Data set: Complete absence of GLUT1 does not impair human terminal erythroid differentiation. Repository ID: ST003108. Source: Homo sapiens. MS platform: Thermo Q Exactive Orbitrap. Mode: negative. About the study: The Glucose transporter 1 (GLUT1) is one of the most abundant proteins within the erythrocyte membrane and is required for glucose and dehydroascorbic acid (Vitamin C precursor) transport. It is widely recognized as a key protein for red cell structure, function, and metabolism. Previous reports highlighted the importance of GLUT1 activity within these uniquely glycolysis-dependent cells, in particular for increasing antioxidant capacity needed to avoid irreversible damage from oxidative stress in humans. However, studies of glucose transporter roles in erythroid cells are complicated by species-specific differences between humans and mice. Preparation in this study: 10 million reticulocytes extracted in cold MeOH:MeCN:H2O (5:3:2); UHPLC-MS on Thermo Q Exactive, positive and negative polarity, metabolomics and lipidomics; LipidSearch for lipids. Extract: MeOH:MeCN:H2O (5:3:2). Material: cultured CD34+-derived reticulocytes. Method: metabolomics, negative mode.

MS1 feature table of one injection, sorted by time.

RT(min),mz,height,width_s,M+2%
2.09,150.8883,6.9e4,2,-
2.09,312.1491,6.9e4,1,-
2.09,291.1599,6.0e4,2,-
2.09,194.9048,5.9e4,2,-
2.09,901.5438,3.5e4,2,-
2.09,367.1600,3.4e4,11,-
2.09,359.1839,3.0e4,3,-
2.09,243.1602,2.6e4,2,-
2.09,307.2018,2.4e4,4,-
2.09,723.9803,2.2e4,3,-
2.09,180.0325,2.1e4,2,-
2.09,371.1380,1.7e4,5,-
2.09,158.9742,1.3e4,2,-
2.09,90.0261,1.1e4,11,-
2.10,751.5752,5.1e4,2,-
2.10,315.1363,3.8e4,3,-
2.10,361.1422,3.8e4,3,-
2.10,711.4770,3.5e4,3,-
2.10,362.1585,2.8e4,2,-
2.10,777.5630,2.7e4,3,-
2.10,741.5269,2.6e4,9,-
2.10,327.2179,2.5e4,2,-
2.10,335.1398,2.5e4,2,-
2.10,792.5543,2.4e4,3,-
2.10,473.2188,2.2e4,4,-
2.10,507.1903,2.0e4,4,-
2.10,118.8983,1.7e4,2,-
2.11,428.8731,4.4e4,1,-
2.11,430.8704,3.3e4,1,-
2.11,774.5442,3.2e4,10,-
2.11,257.2112,2.5e4,3,-
2.11,426.8766,2.3e4,1,-
2.11,93.0166,1.9e4,2,-
2.11,548.2385,7.9e3,5,-
2.12,190.0989,1.7e4,1,-
2.12,259.1338,1.7e4,1,-
2.12,247.1700,6.2e4,2,-
2.12,289.1807,5.1e4,1,-
2.12,379.2158,4.7e4,2,-
2.12,323.1861,3.2e4,2,-
